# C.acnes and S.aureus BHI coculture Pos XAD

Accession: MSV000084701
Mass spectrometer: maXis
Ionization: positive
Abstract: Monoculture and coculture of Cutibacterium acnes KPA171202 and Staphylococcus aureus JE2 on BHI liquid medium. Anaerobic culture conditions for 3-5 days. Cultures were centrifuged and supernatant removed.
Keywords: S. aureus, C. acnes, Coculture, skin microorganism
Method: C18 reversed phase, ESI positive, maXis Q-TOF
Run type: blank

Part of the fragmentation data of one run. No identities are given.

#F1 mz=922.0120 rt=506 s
m/z 229.0497 (0.034); m/z 229.1651 (0.029); m/z 308.2613 (0.027); m/z 457.1238 (0.032); m/z 558.2377 (0.025); m/z 560.2593 (0.162); m/z 562.2407 (0.040); m/z 789.9918 (0.047); m/z 922.0077 (1.000)

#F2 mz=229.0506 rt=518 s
m/z 108.0683 (0.057); m/z 115.0569 (0.049); m/z 124.0889 (0.070); m/z 128.0658 (0.062); m/z 183.0917 (1.000); m/z 184.0949 (0.279); m/z 203.1458 (0.059)

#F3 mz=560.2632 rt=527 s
m/z 97.0274 (0.028); m/z 97.0646 (0.032); m/z 107.0866 (0.034); m/z 118.0631 (0.024); m/z 126.0242 (0.028); m/z 136.1212 (0.026); m/z 155.0090 (0.023); m/z 192.0821 (0.024); m/z 203.0909 (0.032); m/z 216.0679 (0.022); m/z 235.2155 (0.025); m/z 272.0295 (0.022); m/z 277.0567 (0.023); m/z 368.1548 (0.035); m/z 369.8115 (0.023); m/z 558.2488 (0.205); m/z 560.2638 (1.000)

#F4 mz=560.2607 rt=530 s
m/z 229.0536 (0.034); m/z 249.1270 (0.034); m/z 270.2043 (0.034); m/z 279.1399 (0.039); m/z 282.1206 (0.049); m/z 334.9468 (0.039); m/z 463.2721 (0.039); m/z 558.1780 (0.040); m/z 558.2433 (0.342); m/z 560.2609 (1.000)

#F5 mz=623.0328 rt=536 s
m/z 245.9377 (0.043); m/z 269.9367 (0.041); m/z 287.9484 (0.060); m/z 289.9424 (0.064); m/z 290.9300 (0.048); m/z 331.9543 (0.124); m/z 351.9581 (0.075); m/z 353.9514 (0.042); m/z 371.9684 (0.041); m/z 373.9646 (0.060); m/z 393.9698 (0.232); m/z 413.9745 (0.142); m/z 415.9715 (0.140); m/z 455.9846 (0.216); m/z 457.9842 (0.055); m/z 475.9930 (0.272); m/z 477.9897 (0.417); m/z 540.0060 (1.000); m/z 541.0048 (0.122); m/z 558.0167 (0.388); m/z 559.0135 (0.055); m/z 623.0328 (0.963)

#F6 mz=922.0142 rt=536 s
m/z 275.0814 (0.028); m/z 369.1692 (0.027); m/z 372.1537 (0.031); m/z 438.2007 (0.027); m/z 541.2108 (0.041); m/z 553.1130 (0.029); m/z 558.2449 (0.035); m/z 560.2646 (0.153); m/z 561.2709 (0.051); m/z 588.2631 (0.032); m/z 664.9597 (0.029); m/z 677.9852 (0.040); m/z 703.0609 (0.028); m/z 789.9958 (0.030); m/z 869.0314 (0.027); m/z 922.0093 (1.000)

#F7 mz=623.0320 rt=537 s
m/z 289.9445 (0.089); m/z 290.9273 (0.048); m/z 291.9366 (0.046); m/z 309.9518 (0.041); m/z 331.9542 (0.114); m/z 349.9616 (0.047); m/z 351.9605 (0.128); m/z 353.9573 (0.060); m/z 393.9715 (0.239); m/z 395.9651 (0.045); m/z 413.9757 (0.168); m/z 415.9724 (0.142); m/z 455.9890 (0.180); m/z 457.9821 (0.066); m/z 475.9940 (0.279); m/z 477.9885 (0.381); m/z 478.9909 (0.069); m/z 540.0056 (1.000); m/z 541.0084 (0.129); m/z 558.0171 (0.331); m/z 559.0205 (0.045); m/z 623.0335 (0.837)

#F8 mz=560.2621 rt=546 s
m/z 109.1033 (0.046); m/z 155.0136 (0.039); m/z 156.0310 (0.046); m/z 211.1998 (0.056); m/z 229.1515 (0.055); m/z 257.0215 (0.047); m/z 267.1531 (0.038); m/z 277.1888 (0.039); m/z 291.1550 (0.039); m/z 299.3176 (0.041); m/z 303.0850 (0.039); m/z 358.2076 (0.038); m/z 365.2153 (0.038); m/z 377.0921 (0.039); m/z 408.2205 (0.039); m/z 515.2471 (0.042); m/z 517.2567 (0.074); m/z 541.2319 (0.042); m/z 558.2429 (0.392); m/z 560.2618 (1.000)

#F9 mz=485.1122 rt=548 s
m/z 140.9646 (0.021); m/z 149.0441 (0.035); m/z 169.0384 (0.033); m/z 209.0296 (0.024); m/z 223.0635 (0.098); m/z 224.0623 (0.037); m/z 225.0425 (0.064); m/z 226.0556 (0.068); m/z 227.0171 (0.031); m/z 227.0446 (0.102); m/z 228.0482 (0.046); m/z 228.2307 (0.043); m/z 231.0311 (0.022); m/z 255.2396 (0.033); m/z 256.2649 (0.035); m/z 264.0768 (0.021); m/z 281.0507 (0.021); m/z 283.2629 (0.034); m/z 285.0175 (0.030); m/z 299.0623 (0.135); m/z 300.0712 (0.027); m/z 301.0621 (0.090); m/z 302.0627 (0.032); m/z 305.0183 (0.030); m/z 357.0660 (0.031); m/z 485.1118 (1.000)

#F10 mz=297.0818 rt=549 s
m/z 131.0687 (0.045); m/z 151.0784 (0.043); m/z 205.1041 (0.042); m/z 207.0278 (0.095); m/z 222.1705 (0.049); m/z 225.0426 (0.275); m/z 226.0412 (0.062); m/z 227.0244 (0.053); m/z 238.1136 (0.043); m/z 247.0132 (0.048); m/z 248.9821 (0.122); m/z 265.0216 (0.116); m/z 266.9967 (0.250); m/z 268.0030 (0.087); m/z 268.9945 (0.049); m/z 281.0536 (0.171); m/z 282.0486 (0.055); m/z 283.0296 (1.000); m/z 284.0281 (0.200); m/z 285.0090 (0.099); m/z 285.0278 (0.119)

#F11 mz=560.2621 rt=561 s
m/z 97.1051 (0.047); m/z 102.0555 (0.044); m/z 115.0805 (0.045); m/z 197.9831 (0.056); m/z 264.9935 (0.047); m/z 269.1212 (0.046); m/z 301.0639 (0.048); m/z 351.0284 (0.048); m/z 462.2573 (0.053); m/z 517.3117 (0.054); m/z 558.2481 (0.275); m/z 560.2617 (1.000)

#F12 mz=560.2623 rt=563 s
m/z 132.9856 (0.040); m/z 162.1028 (0.041); m/z 184.0826 (0.044); m/z 230.1634 (0.037); m/z 263.0876 (0.035); m/z 273.1505 (0.038); m/z 280.0745 (0.037); m/z 300.0845 (0.042); m/z 375.1474 (0.043); m/z 412.1856 (0.038); m/z 480.2925 (0.041); m/z 514.2483 (0.047); m/z 514.3842 (0.050); m/z 521.2501 (0.036); m/z 558.2460 (0.258); m/z 560.2568 (1.000)
